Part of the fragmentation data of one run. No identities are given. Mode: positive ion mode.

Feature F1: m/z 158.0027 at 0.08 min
Major (over 10%): 55.9348 78.9971 97.0075 106.9918 125.0024 128.9506
Minor (up to 10%): 72.9373 88.9684 90.9476 107.9503 125.9609 135.9452 146.9612 153.9558

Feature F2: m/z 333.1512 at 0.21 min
Major (over 10%): 135.0022 227.2007 333.1514
Minor (up to 10%): 84.9596 149.0599 232.9269 250.9397 294.8721 302.8614 302.8955 310.3774 317.3716 319.3831 326.3791

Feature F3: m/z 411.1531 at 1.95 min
Major (over 10%): 207.0540 233.0695 277.0952 321.1215 365.1484
Minor (up to 10%): 86.0965 163.0278 189.0434 201.1233 251.0802 259.0845 354.8771 366.1521 370.8820

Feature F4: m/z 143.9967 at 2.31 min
Major (over 10%): 84.9597 102.9702 120.9808
Minor (up to 10%): 56.9652 79.0180 98.0200 98.0963 99.0440 107.0253 120.0236 121.9661 122.0191

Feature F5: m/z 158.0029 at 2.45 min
Major (over 10%): 97.0076 106.9919 125.0025
Minor (up to 10%): 55.9348 56.9652 78.9972 112.0756 112.1120 128.9507 135.9452 140.1069 146.9613

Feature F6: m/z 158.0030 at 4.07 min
Major (over 10%): 97.0076 106.9920 125.0026
Minor (up to 10%): 78.9972 112.0756 148.0184

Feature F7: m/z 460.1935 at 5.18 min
Major (over 10%): 373.1353 391.1462 409.1566 414.1620
Minor (up to 10%): 337.1115 392.1493 396.1512

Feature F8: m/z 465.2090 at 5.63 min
Major (over 10%): 401.1669 419.1777 437.1897 442.1960
Minor (up to 10%): 81.0700 91.0542 105.0697 133.1010 227.2010 365.1429 385.2921 420.1810 424.1832 460.2081

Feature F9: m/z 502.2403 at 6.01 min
Major (over 10%): 397.1713 415.1824 416.1856 433.1929
Minor (up to 10%): 379.1588 434.1963 438.1982 451.2036 456.2092

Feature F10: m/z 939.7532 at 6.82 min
Major (over 10%): 321.2096 339.2207 357.2312 639.4870
Minor (up to 10%): 89.0597 322.2132 340.2239 358.2344 375.2416 380.2467 640.4893

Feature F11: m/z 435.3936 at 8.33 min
Major (over 10%): 335.3418 435.3947
Minor (up to 10%): 98.9842 153.1023 336.3459

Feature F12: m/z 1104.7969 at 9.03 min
Major (over 10%): 199.1692 227.2006 255.2316
Minor (up to 10%): 81.0699 89.0598 133.0859 228.2041

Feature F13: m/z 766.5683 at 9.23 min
Major (over 10%): 171.1390 199.1707 227.2008 283.2643 285.2054
Minor (up to 10%): 57.0706 59.0498 89.0598 133.0860 228.2046 255.2332 521.5623 521.6514 708.8011

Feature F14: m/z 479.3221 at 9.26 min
Major (over 10%): 98.9842 124.9375 311.1362 479.3230
Minor (up to 10%): 75.0620 81.9778 111.9376 242.9299 299.8787

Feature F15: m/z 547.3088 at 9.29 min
Major (over 10%): 124.9377 479.3233 480.3256
Minor (up to 10%): 120.9428 135.0235 155.9443 311.1349

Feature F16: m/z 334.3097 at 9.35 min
Major (over 10%): 334.3094
Minor (up to 10%): 110.0597 125.9736 129.9872 159.1499 169.1840 200.0427 268.7610

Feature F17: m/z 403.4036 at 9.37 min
Major (over 10%): 333.3243 403.4057
Minor (up to 10%): 102.9668 147.1535

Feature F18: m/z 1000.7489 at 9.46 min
Major (over 10%): 199.1691 227.2005 255.2315 283.2625
Minor (up to 10%): 57.0703 71.0858 85.1011 89.0597 95.0854 133.0859 228.2038 256.2351

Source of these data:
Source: Homo sapiens
Acquired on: Q Exactive
Study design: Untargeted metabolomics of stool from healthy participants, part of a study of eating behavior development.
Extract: ethanol-water (9:1)
Material: stool
Method: C18 RP-UHPLC, Q Exactive, positive mode
Clinical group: healthy
Study: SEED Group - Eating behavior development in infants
